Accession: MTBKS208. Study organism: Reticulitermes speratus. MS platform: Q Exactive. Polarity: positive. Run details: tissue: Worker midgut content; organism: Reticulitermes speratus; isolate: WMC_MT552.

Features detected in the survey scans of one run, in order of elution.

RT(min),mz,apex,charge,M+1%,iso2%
4.75,238.1218,6.1e4,-,-,-
4.75,256.1332,4.1e4,-,-,-
4.79,527.8588,2.3e4,-,-,-
4.82,960.5952,2.3e4,-,-,-
4.86,594.1610,4.9e4,-,-,-
4.86,289.9538,2.3e4,-,-,-
4.89,676.2977,2.9e4,-,-,-
4.92,272.9377,2.3e4,-,-,-
4.92,309.1641,2.2e4,-,-,-
4.92,311.9301,2.2e4,-,-,-
4.92,367.9675,2.1e4,-,-,-
5.04,480.2341,3.7e4,-,-,-
5.06,241.2037,2.2e4,-,-,-
5.09,512.3310,3.1e4,-,-,-
5.09,433.8418,2.2e4,-,-,-
5.11,499.2053,2.3e4,-,-,-
5.15,252.2322,2.8e4,-,-,-
5.18,436.1797,5.9e4,-,-,-
5.18,359.8906,2.6e4,-,-,-
5.22,370.2952,3.6e4,-,-,-
5.22,347.9465,2.2e4,-,-,-
5.25,316.2845,6.2e4,-,-,-
5.27,298.2739,3.4e4,-,-,-
5.31,599.8560,2.4e4,-,-,-
5.34,304.2662,5.5e4,-,-,-
5.34,480.2344,3.9e4,-,-,-
5.34,265.0078,3.3e4,-,-,-
5.34,436.3421,3.0e4,-,-,-
5.37,361.2010,6.1e4,-,-,-
5.37,250.9558,4.5e4,-,-,-
5.39,555.3533,3.8e4,-,-,-
5.39,277.9099,2.2e4,-,-,-
5.42,315.9422,2.2e4,-,-,-
5.45,317.9851,5.3e4,-,-,-
5.45,304.2336,3.8e4,-,-,-
5.48,320.9442,2.7e4,-,-,-
5.48,370.2949,2.3e4,-,-,-
5.52,343.1902,2.4e4,-,-,-
5.55,272.2584,8.7e4,-,-,-
5.55,254.2478,6.1e4,-,-,-
5.57,828.5175,2.6e4,-,-,-
5.64,294.2427,9.7e4,1,16,-
5.67,332.2794,4.8e4,-,-,-
5.67,227.0162,3.4e4,-,-,-
5.67,304.1898,2.5e4,-,-,-
5.67,343.2843,2.4e4,-,-,-
5.67,261.2212,2.1e4,-,-,-
5.70,318.2405,3.7e4,-,-,-
5.70,311.9457,2.2e4,-,-,-
5.77,687.2018,2.2e4,-,-,-
5.80,540.4373,4.7e4,-,-,-
5.85,336.9554,2.2e4,-,-,-
5.92,254.2478,7.3e4,-,-,-
5.92,249.1849,3.6e4,-,-,-
5.92,362.8784,3.3e4,-,-,-
5.95,272.2584,9.0e4,1,20,-
5.95,265.2161,5.5e4,-,-,-
5.95,226.1590,2.3e4,-,-,-
6.07,311.1262,4.3e4,-,-,-
6.07,439.8917,2.4e4,-,-,-
6.07,457.2413,2.3e4,-,-,-
6.10,287.8885,5.2e4,-,-,-
6.10,329.9182,3.4e4,-,-,-
6.10,267.1953,2.8e4,-,-,-
6.10,347.9465,2.6e4,-,-,-
6.10,565.3626,2.4e4,-,-,-
6.13,573.9003,3.8e4,-,-,-
6.13,527.8593,2.2e4,-,-,-
6.17,478.3219,4.6e4,-,-,-
6.23,294.2427,1.2e5,-,-,-
6.23,833.2417,2.5e4,-,-,-
6.30,318.8868,2.9e4,-,-,-
6.30,346.9385,2.5e4,-,-,-
6.30,348.0706,2.2e4,-,-,-
6.30,407.8915,2.2e4,-,-,-
6.42,322.0289,2.5e4,-,-,-
6.45,335.2219,2.5e4,-,-,-
6.49,332.2794,5.1e4,-,-,-
6.49,480.2343,4.8e4,-,-,-
6.52,274.2739,6.2e4,-,-,-
6.52,304.2662,5.3e4,-,-,-
6.52,342.2638,2.3e4,-,-,-
6.55,267.1953,3.7e4,-,-,-
6.59,278.2478,9.5e4,-,-,-
6.59,332.9109,2.9e4,-,-,-
6.59,401.7636,2.6e4,-,-,-
6.59,367.9674,2.5e4,-,-,-
6.59,499.2053,2.4e4,-,-,-
6.62,280.2635,1.2e5,1,16,-
6.62,273.0945,3.9e4,-,-,-
6.62,468.8055,2.3e4,-,-,-
6.62,687.2021,2.2e4,-,-,-
6.66,311.9299,2.8e4,-,-,-
6.74,294.2428,7.7e4,1,30,-
6.77,433.8786,2.4e4,-,-,-
6.77,365.8667,2.2e4,-,-,-
6.80,425.9146,2.5e4,-,-,-
6.83,284.9355,2.7e4,-,-,-
6.83,761.2204,2.3e4,-,-,-
6.87,304.2715,2.1e4,-,-,-
